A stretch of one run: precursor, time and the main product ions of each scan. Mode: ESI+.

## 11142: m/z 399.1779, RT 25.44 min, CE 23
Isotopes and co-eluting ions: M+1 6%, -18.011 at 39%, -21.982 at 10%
|Product m/z|Abundance|
|-----|-----|
|126.855|0.02|
|160.192|0.02|
|207.233|0.02|
|399.178|1.00|

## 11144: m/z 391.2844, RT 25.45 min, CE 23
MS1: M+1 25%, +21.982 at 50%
|Product m/z|Abundance|
|-----|-----|
|53.673|0.43|
|54.933|0.53|
|59.481|0.48|
|72.529|0.41|
|78.308|0.40|
|78.533|0.47|
|92.308|0.48|
|108.498|0.43|
|111.629|0.51|
|118.148|0.39|
|129.184|0.48|
|145.541|0.45|
|228.966|1.00|
|299.517|0.44|

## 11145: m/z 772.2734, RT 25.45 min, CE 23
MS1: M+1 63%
|Product m/z|Abundance|
|-----|-----|
|88.978|1.00|
|138.750|0.84|
|188.383|0.76|
|228.966|0.86|
|302.440|0.84|
|325.814|0.80|

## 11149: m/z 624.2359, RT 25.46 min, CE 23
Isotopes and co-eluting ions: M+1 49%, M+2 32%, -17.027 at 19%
|Product m/z|Abundance|
|-----|-----|
|73.904|0.19|
|105.922|0.17|
|202.078|1.00|
|220.138|0.18|
|228.967|0.51|
|256.931|0.20|

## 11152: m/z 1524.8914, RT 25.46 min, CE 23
|Product m/z|Abundance|
|-----|-----|
|152.922|0.17|
|168.728|0.18|
|202.078|1.00|
|243.449|0.19|
|305.454|0.23|
|368.387|0.17|
|443.300|0.19|
|650.261|0.23|
|1474.673|0.22|

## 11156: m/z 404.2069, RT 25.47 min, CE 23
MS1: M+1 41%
|Product m/z|Abundance|
|-----|-----|
|88.907|0.16|
|88.978|0.19|
|124.100|0.17|
|138.081|0.16|
|147.834|0.15|
|202.078|1.00|
|228.968|0.16|

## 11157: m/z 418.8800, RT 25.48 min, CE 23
|Product m/z|Abundance|
|-----|-----|
|85.920|0.20|
|90.977|0.20|
|138.019|0.19|
|202.078|1.00|
|228.958|0.38|
|228.973|0.44|
|251.011|0.23|
|348.057|0.21|

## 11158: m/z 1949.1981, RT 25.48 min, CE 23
|Product m/z|Abundance|
|-----|-----|
|165.621|0.20|
|165.734|0.22|
|202.078|1.00|
|214.638|0.21|
|225.962|0.22|
|467.958|0.21|
|545.519|0.29|
|591.919|0.23|
|1428.154|0.25|
|1910.593|0.25|

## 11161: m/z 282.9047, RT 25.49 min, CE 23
|Product m/z|Abundance|
|-----|-----|
|70.004|0.24|
|95.904|0.24|
|134.876|0.24|
|141.859|0.28|
|145.115|0.27|
|198.924|0.32|
|202.078|1.00|
|216.230|0.25|

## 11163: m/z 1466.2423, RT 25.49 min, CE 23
|Product m/z|Abundance|
|-----|-----|
|162.171|0.16|
|202.078|1.00|
|228.966|0.83|
|232.862|0.17|
|407.891|0.17|
|753.085|0.18|
|915.700|0.18|

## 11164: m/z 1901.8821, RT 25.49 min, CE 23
|Product m/z|Abundance|
|-----|-----|
|154.252|0.26|
|167.275|0.24|
|202.078|1.00|
|214.025|0.32|
|322.786|0.28|
|348.069|0.31|
|516.089|0.27|
|560.219|0.28|
|793.924|0.30|
|815.896|0.28|
|1214.669|0.28|
|1281.922|0.28|

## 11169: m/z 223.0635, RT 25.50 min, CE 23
|Product m/z|Abundance|
|-----|-----|
|119.983|0.18|
|155.909|0.16|
|168.916|0.16|
|179.803|0.18|
|202.245|0.15|
|207.032|0.20|
|223.063|1.00|

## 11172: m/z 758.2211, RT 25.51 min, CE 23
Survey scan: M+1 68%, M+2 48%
|Product m/z|Abundance|
|-----|-----|
|85.117|0.05|
|113.971|0.05|
|149.045|0.11|
|202.089|0.11|
|221.085|0.14|
|225.043|0.13|
|239.096|0.18|
|240.771|0.06|
|281.051|0.42|
|295.103|0.08|
|299.062|1.00|
|341.018|0.06|
|355.069|0.38|
|359.028|0.26|
|415.036|0.43|
|429.089|0.60|
|503.107|0.51|
|512.539|0.07|

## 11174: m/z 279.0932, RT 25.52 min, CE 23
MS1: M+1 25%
|Product m/z|Abundance|
|-----|-----|
|152.108|0.07|
|157.160|0.06|
|207.171|0.06|
|215.042|0.06|
|228.958|0.07|
|228.972|0.07|
|268.259|0.08|
|279.093|1.00|

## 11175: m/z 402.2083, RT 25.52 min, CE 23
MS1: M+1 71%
|Product m/z|Abundance|
|-----|-----|
|79.003|0.34|
|202.090|0.60|
|204.028|0.44|
|225.937|0.31|
|228.962|1.00|
|314.152|0.35|
|319.831|0.33|
|389.131|0.31|

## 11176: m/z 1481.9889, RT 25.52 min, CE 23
|Product m/z|Abundance|
|-----|-----|
|293.925|1.00|
|340.350|0.93|
|545.868|0.90|
|551.733|0.97|
|555.328|0.80|
|649.329|0.96|
|722.711|0.88|
|1018.889|0.94|

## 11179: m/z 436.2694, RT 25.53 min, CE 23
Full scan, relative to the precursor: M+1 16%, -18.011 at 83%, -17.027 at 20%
|Product m/z|Abundance|
|-----|-----|
|54.842|0.79|
|57.221|0.95|
|69.918|0.74|
|74.581|0.89|
|77.494|0.72|
|78.401|0.95|
|118.260|1.00|

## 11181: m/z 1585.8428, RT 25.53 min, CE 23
|Product m/z|Abundance|
|-----|-----|
|177.266|0.44|
|182.628|0.51|
|202.089|1.00|
|310.915|0.60|
|343.123|0.49|
|468.960|0.49|
|491.627|0.66|
|512.093|0.53|
|704.741|0.47|
|818.151|0.55|
|853.151|0.49|
|1103.925|0.70|

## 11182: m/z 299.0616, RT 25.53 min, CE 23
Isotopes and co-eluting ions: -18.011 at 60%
|Product m/z|Abundance|
|-----|-----|
|79.029|0.54|
|186.856|0.56|
|211.869|0.50|
|225.128|1.00|

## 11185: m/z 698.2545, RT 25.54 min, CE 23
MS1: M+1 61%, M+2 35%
|Product m/z|Abundance|
|-----|-----|
|88.978|1.00|
|113.105|0.72|
|122.078|0.86|
|149.980|0.78|
|255.880|0.82|
|259.810|0.91|
|311.686|0.82|
|345.703|0.79|
|358.720|0.75|
|475.050|0.81|

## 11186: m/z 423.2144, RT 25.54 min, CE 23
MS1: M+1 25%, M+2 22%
|Product m/z|Abundance|
|-----|-----|
|62.062|0.05|
|66.047|0.05|
|68.958|0.05|
|130.093|0.05|
|243.923|0.05|
|281.002|0.07|
|300.760|0.05|
|385.306|0.06|
|423.214|1.00|

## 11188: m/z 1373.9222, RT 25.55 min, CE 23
|Product m/z|Abundance|
|-----|-----|
|153.929|0.56|
|202.089|1.00|
|218.829|0.58|
|633.030|0.51|
|673.174|0.59|
|810.744|0.59|

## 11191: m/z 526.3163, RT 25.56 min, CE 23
|Product m/z|Abundance|
|-----|-----|
|67.472|0.88|
|71.051|0.87|
|99.369|0.84|
|117.207|0.78|
|122.778|0.90|
|158.489|1.00|
|186.254|0.89|
|367.273|0.92|

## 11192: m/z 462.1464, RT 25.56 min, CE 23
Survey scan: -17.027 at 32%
|Product m/z|Abundance|
|-----|-----|
|208.083|0.37|
|228.968|1.00|
|293.846|0.39|
|324.228|0.42|
|342.106|0.41|
|343.849|0.40|

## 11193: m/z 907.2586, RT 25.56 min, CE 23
|Product m/z|Abundance|
|-----|-----|
|105.875|0.70|
|202.089|1.00|
|225.042|0.72|
|307.915|0.78|
|347.085|0.67|
|355.070|0.84|
|557.006|0.73|
|880.761|0.76|

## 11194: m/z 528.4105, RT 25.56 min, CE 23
|Product m/z|Abundance|
|-----|-----|
|58.891|0.54|
|75.970|0.56|
|84.875|0.54|
|123.023|0.53|
|124.049|0.51|
|128.114|0.56|
|171.138|0.58|
|202.090|1.00|
|205.104|0.54|
|213.762|0.49|
|266.822|0.54|
|297.749|0.52|
|302.083|0.61|
|406.310|0.60|

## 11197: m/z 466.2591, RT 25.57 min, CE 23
|Product m/z|Abundance|
|-----|-----|
|53.070|0.93|
|123.964|0.86|
|228.972|1.00|
|254.322|0.88|

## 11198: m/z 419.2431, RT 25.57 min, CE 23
|Product m/z|Abundance|
|-----|-----|
|54.988|0.77|
|57.739|0.69|
|75.616|0.76|
|87.139|0.67|
|106.092|0.70|
|106.494|0.75|
|122.387|0.74|
|129.347|0.69|
|138.715|0.76|
|206.536|0.68|
|249.639|0.75|
|303.903|0.73|
|333.483|1.00|

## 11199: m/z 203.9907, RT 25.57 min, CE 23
|Product m/z|Abundance|
|-----|-----|
|66.882|0.17|
|203.991|1.00|

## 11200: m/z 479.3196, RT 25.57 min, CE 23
|Product m/z|Abundance|
|-----|-----|
|61.057|1.00|
|83.950|0.94|
|159.065|0.91|
|356.311|1.00|

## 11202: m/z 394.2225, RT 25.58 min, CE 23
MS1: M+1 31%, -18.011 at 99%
|Product m/z|Abundance|
|-----|-----|
|172.865|0.99|
|186.124|0.81|
|197.827|1.00|
|202.771|0.83|
|262.274|0.98|

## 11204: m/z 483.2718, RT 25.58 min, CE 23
|Product m/z|Abundance|
|-----|-----|
|72.001|0.79|
|118.844|0.84|
|214.225|0.69|
|228.961|1.00|
|296.234|0.66|
|426.121|0.93|

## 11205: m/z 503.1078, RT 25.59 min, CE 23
|Product m/z|Abundance|
|-----|-----|
|112.099|0.36|
|149.044|0.48|
|204.788|0.34|
|221.085|0.44|
|228.963|1.00|
|281.052|0.48|
|299.062|0.91|
|332.903|0.35|
|359.030|0.38|
|410.988|0.44|

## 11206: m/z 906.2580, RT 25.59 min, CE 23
|Product m/z|Abundance|
|-----|-----|
|96.943|0.43|
|202.089|0.84|
|299.061|0.43|
|306.674|0.44|
|326.760|0.45|
|355.071|1.00|
|429.088|0.47|
|679.856|0.40|
|690.590|0.41|
|714.679|0.48|
|761.088|0.42|

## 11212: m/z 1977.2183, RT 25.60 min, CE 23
|Product m/z|Abundance|
|-----|-----|
|158.590|0.97|
|167.339|0.87|
|168.060|0.78|
|177.789|0.78|
|227.441|0.93|
|251.835|0.83|
|380.820|0.83|
|487.161|0.93|
|641.013|0.86|
|958.458|0.90|
|1754.612|0.92|
|1783.753|1.00|

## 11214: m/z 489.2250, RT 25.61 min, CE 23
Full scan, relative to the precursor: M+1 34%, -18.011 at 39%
|Product m/z|Abundance|
|-----|-----|
|67.092|0.04|
|103.043|0.05|
|126.988|0.05|
|131.141|0.05|
|153.097|0.04|
|202.089|0.09|
|209.082|0.04|
|219.085|0.05|
|228.963|0.08|
|260.053|0.04|
|274.889|0.05|
|323.876|0.05|
|340.404|0.04|
|489.225|1.00|

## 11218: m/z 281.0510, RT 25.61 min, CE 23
|Product m/z|Abundance|
|-----|-----|
|53.451|0.28|
|59.444|0.23|
|62.127|0.27|
|64.361|0.30|
|65.689|0.25|
|66.478|0.25|
|68.835|0.27|
|89.758|0.25|
|94.567|0.27|
|122.821|0.28|
|234.426|0.28|
|281.052|1.00|

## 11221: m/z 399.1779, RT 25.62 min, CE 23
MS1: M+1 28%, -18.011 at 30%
|Product m/z|Abundance|
|-----|-----|
|75.036|0.02|
|108.986|0.02|
|195.144|0.03|
|203.069|0.02|
|228.966|0.03|
|399.178|1.00|

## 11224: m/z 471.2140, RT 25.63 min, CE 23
|Product m/z|Abundance|
|-----|-----|
|55.138|0.12|
|64.254|0.13|
|90.551|0.12|
|91.018|0.13|
|119.181|0.13|
|148.774|0.13|
|166.617|0.13|
|189.468|0.13|
|199.660|0.14|
|200.346|0.15|
|308.571|0.14|
|405.077|0.15|
|471.215|1.00|

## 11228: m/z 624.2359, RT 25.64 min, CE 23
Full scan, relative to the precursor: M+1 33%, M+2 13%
|Product m/z|Abundance|
|-----|-----|
|228.961|0.83|
|228.973|1.00|
|242.723|0.66|
|268.331|0.70|
|284.696|0.80|
|336.173|0.66|
|366.983|0.82|
|368.400|0.78|
|442.829|0.70|
|495.882|0.68|
|498.524|0.73|

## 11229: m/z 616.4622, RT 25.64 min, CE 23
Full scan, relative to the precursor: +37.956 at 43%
|Product m/z|Abundance|
|-----|-----|
|64.977|0.69|
|133.085|0.90|
|228.963|1.00|
|411.919|0.72|

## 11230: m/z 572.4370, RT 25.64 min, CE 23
|Product m/z|Abundance|
|-----|-----|
|135.137|0.45|
|168.069|0.42|
|202.090|1.00|
|209.037|0.45|
|212.071|0.59|
|269.100|0.42|
|403.267|0.55|
|479.872|0.47|
|486.548|0.50|

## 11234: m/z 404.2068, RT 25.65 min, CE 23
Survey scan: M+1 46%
|Product m/z|Abundance|
|-----|-----|
|80.926|0.38|
|88.965|0.35|
|100.117|0.35|
|114.149|0.34|
|126.931|0.37|
|136.869|0.41|
|202.090|0.75|
|228.959|1.00|
|228.974|0.76|
|332.860|0.35|
|365.751|0.32|

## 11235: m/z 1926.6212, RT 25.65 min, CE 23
|Product m/z|Abundance|
|-----|-----|
|180.835|0.78|
|203.362|0.71|
|218.043|0.83|
|218.714|0.72|
|314.272|0.71|
|344.605|0.78|
|500.596|0.74|
|528.169|0.93|
|1284.889|1.00|
|1841.484|0.90|

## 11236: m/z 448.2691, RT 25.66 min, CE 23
|Product m/z|Abundance|
|-----|-----|
|55.925|0.97|
|98.081|0.95|
|100.930|0.81|
|137.138|0.93|
|169.862|0.92|
|221.149|1.00|

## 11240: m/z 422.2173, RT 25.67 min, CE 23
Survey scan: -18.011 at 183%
|Product m/z|Abundance|
|-----|-----|
|54.048|0.56|
|72.078|0.57|
|140.973|0.51|
|187.204|0.58|
|202.089|1.00|
|319.210|0.63|

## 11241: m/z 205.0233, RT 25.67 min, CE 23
|Product m/z|Abundance|
|-----|-----|
|53.933|0.07|
|57.911|0.07|
|69.050|0.07|
|88.978|0.09|
|202.089|0.15|
|205.023|1.00|

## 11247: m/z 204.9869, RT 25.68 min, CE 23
|Product m/z|Abundance|
|-----|-----|
|63.042|0.11|
|64.094|0.14|
|74.929|0.12|
|88.978|0.39|
|113.951|0.11|
|180.796|0.12|
|202.090|0.22|
|204.987|1.00|

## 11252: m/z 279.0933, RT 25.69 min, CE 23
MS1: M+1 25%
|Product m/z|Abundance|
|-----|-----|
|111.954|0.06|
|140.150|0.07|
|202.089|0.11|
|228.971|0.10|
|279.093|1.00|

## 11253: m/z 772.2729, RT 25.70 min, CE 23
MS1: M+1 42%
|Product m/z|Abundance|
|-----|-----|
|88.978|0.25|
|134.833|0.31|
|167.800|0.27|
|228.964|1.00|
|386.426|0.27|
|585.995|0.33|

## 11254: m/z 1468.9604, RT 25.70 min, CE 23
|Product m/z|Abundance|
|-----|-----|
|160.056|0.81|
|392.088|0.81|
|467.296|0.72|
|567.465|0.77|
|591.503|0.84|
|608.129|0.91|
|748.944|0.83|
|1348.285|1.00|

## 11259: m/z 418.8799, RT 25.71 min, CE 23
|Product m/z|Abundance|
|-----|-----|
|81.235|0.87|
|82.495|0.89|
|84.501|0.87|
|101.560|0.78|
|122.664|1.00|
|148.065|0.84|
|252.657|0.85|

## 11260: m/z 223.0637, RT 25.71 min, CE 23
|Product m/z|Abundance|
|-----|-----|
|152.883|0.16|
|196.846|0.14|
|202.077|1.00|
|207.032|0.14|
|223.064|0.74|

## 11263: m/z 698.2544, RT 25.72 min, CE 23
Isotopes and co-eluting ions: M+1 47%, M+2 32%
|Product m/z|Abundance|
|-----|-----|
|80.948|0.21|
|83.889|0.21|
|120.016|0.22|
|180.119|0.21|
|202.078|1.00|
|221.085|0.24|
|295.104|0.31|
|300.231|0.18|
|308.034|0.18|
|582.057|0.22|

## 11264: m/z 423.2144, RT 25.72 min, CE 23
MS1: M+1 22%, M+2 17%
|Product m/z|Abundance|
|-----|-----|
|75.986|0.05|
|134.984|0.05|
|144.867|0.05|
|149.835|0.05|
|202.078|0.27|
|203.081|0.06|
|206.887|0.06|
|304.816|0.05|
|340.663|0.06|
|423.214|1.00|

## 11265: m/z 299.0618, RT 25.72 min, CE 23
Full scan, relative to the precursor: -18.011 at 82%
|Product m/z|Abundance|
|-----|-----|
|74.974|0.18|
|110.148|0.16|
|202.078|1.00|
|225.127|0.31|
|257.907|0.18|
|265.031|0.22|

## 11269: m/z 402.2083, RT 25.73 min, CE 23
|Product m/z|Abundance|
|-----|-----|
|53.056|0.17|
|79.030|0.18|
|84.900|0.19|
|180.979|0.16|
|202.078|1.00|
|269.024|0.20|
|316.366|0.20|
|377.920|0.17|

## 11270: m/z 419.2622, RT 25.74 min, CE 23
|Product m/z|Abundance|
|-----|-----|
|65.026|0.20|
|107.131|0.21|
|112.125|0.17|
|133.026|0.18|
|202.078|1.00|
|353.164|0.19|

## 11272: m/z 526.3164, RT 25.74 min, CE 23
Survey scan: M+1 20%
|Product m/z|Abundance|
|-----|-----|
|202.078|1.00|
|228.966|0.19|
|265.794|0.17|
|448.768|0.16|

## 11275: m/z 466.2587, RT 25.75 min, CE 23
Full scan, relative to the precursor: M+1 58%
|Product m/z|Abundance|
|-----|-----|
|67.886|0.18|
|143.152|0.17|
|202.078|1.00|
|320.190|0.18|
|333.779|0.19|
|423.220|0.16|

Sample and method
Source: Homo sapiens
MS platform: Thermo Orbitrap Exploris 240
Time: 24 hours post infection
Material: cultured fibroblast cells
Treatment: HCMV infection (TB40/E-GFP)
Strain: HFF-hTERT fibroblasts
Sample: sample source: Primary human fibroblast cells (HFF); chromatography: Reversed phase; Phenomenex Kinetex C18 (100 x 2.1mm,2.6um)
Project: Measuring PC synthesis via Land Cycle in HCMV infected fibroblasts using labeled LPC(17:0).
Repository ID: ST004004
